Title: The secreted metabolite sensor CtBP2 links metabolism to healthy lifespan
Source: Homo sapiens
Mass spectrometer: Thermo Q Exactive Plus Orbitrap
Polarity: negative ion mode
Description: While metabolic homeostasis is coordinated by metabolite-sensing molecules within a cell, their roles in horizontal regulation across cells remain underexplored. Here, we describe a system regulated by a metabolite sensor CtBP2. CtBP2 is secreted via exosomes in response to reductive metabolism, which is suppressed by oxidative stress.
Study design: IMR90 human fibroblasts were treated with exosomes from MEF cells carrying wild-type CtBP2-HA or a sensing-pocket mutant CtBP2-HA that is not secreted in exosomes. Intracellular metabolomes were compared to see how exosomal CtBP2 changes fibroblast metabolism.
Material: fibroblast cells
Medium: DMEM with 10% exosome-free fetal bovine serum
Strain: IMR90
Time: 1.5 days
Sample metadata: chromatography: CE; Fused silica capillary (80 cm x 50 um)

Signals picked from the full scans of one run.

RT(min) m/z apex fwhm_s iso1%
5.76 78.959 4.5e5 3 -
5.81 96.969 6.5e5 9 -
5.81 78.959 4.4e5 6 -
5.83 96.970 6.2e5 2 -
5.87 78.959 4.2e5 3 -
5.88 78.959 3.9e5 3 -
5.91 78.959 4.0e5 3 -
5.97 96.970 6.2e5 3 -
5.98 78.959 3.9e5 8 -
6.05 662.102 2.2e6 3 21
6.06 760.079 5.1e5 4 23
6.08 96.969 6.2e5 5 -
6.11 78.959 4.2e5 2 -
6.15 96.970 7.1e5 3 -
6.15 78.959 4.2e5 3 -
6.18 96.969 6.5e5 3 -
6.24 78.959 5.2e5 9 -
6.26 78.959 4.8e5 2 -
6.26 96.969 7.5e5 6 0
6.30 78.959 3.8e5 2 0
6.32 96.970 6.3e5 4 -
6.32 78.959 3.9e5 3 -
6.38 96.969 7.2e5 4 -
6.39 78.959 4.7e5 7 -
6.41 96.969 7.3e5 2 -
6.43 78.959 4.6e5 2 -
6.44 78.959 4.2e5 2 -
6.49 78.959 4.3e5 2 -
6.50 96.970 7.1e5 3 -
6.56 78.959 4.7e5 4 -
6.58 96.969 7.2e5 6 -
6.61 96.970 5.7e5 3 -
6.62 78.959 4.4e5 3 -
6.64 96.970 7.6e5 6 -
6.65 78.959 4.0e5 2 -
6.66 78.959 4.1e5 2 -
6.70 96.970 6.2e5 3 -
6.72 96.969 7.0e5 7 -
6.77 78.959 4.8e5 11 -
6.83 96.969 6.5e5 4 -
6.87 78.959 4.1e5 4 -
6.90 78.959 4.8e5 5 -
6.92 96.969 7.8e5 4 -
6.96 96.970 7.1e5 3 -
6.97 96.970 7.1e5 2 -
6.99 96.970 6.4e5 4 -
7.00 78.959 5.5e5 4 0
7.02 78.959 6.1e5 3 0
7.03 242.080 1.5e6 4 7
7.03 280.035 3.7e5 5 5
7.04 78.959 6.1e5 4 -
7.09 218.103 1.1e6 3 10
7.12 96.969 5.9e5 7 -
7.14 404.053 6.4e5 5 11
7.15 306.076 8.5e6 4 11
7.15 613.160 8.7e5 3 23
7.25 78.959 4.8e5 5 -
7.27 96.969 7.1e5 4 -
7.31 96.970 7.6e5 2 -
7.31 78.959 4.9e5 4 -
7.33 96.970 7.8e5 4 -
7.34 78.959 5.2e5 2 -
7.40 78.959 5.1e5 3 -
7.42 78.959 5.4e5 3 -
7.45 96.970 7.6e5 5 -
7.47 78.959 5.0e5 3 -
7.50 96.969 7.7e5 2 -
7.53 96.970 7.3e5 3 -
7.53 78.959 4.7e5 11 -
7.53 664.117 4.2e5 4 23
7.55 96.969 7.6e5 4 -
7.58 96.970 6.2e5 2 -
7.62 96.969 6.2e5 5 -
7.66 305.068 4.3e6 4 21
7.66 611.145 3.2e6 5 21
7.66 709.121 6.5e5 5 22
7.66 306.066 3.6e5 5 24
7.69 96.969 6.9e5 3 -
7.72 96.969 7.5e5 4 -
7.72 78.959 4.8e5 2 -
7.73 78.959 4.8e5 11 -
7.79 96.969 6.3e5 5 0
7.79 704.050 5.2e5 5 20
7.79 606.074 4.9e6 5 18
7.79 302.533 2.8e6 4 19
7.82 231.069 6.7e5 3 10
7.84 96.969 6.7e5 4 -
7.93 96.969 7.9e5 7 -
7.93 78.959 5.0e5 8 -
7.97 565.048 1.5e6 7 17
7.98 96.969 6.6e5 2 -
7.98 282.020 4.1e5 7 17
7.99 146.046 4.3e5 2 -
8.02 96.969 6.5e5 6 -
8.11 244.022 8.1e5 10 5
8.11 147.049 6.2e5 5 -
8.17 146.046 1.4e7 4 0
8.17 293.099 8.4e5 6 10
8.17 147.049 7.5e5 4 15
8.17 102.056 4.4e5 4 -
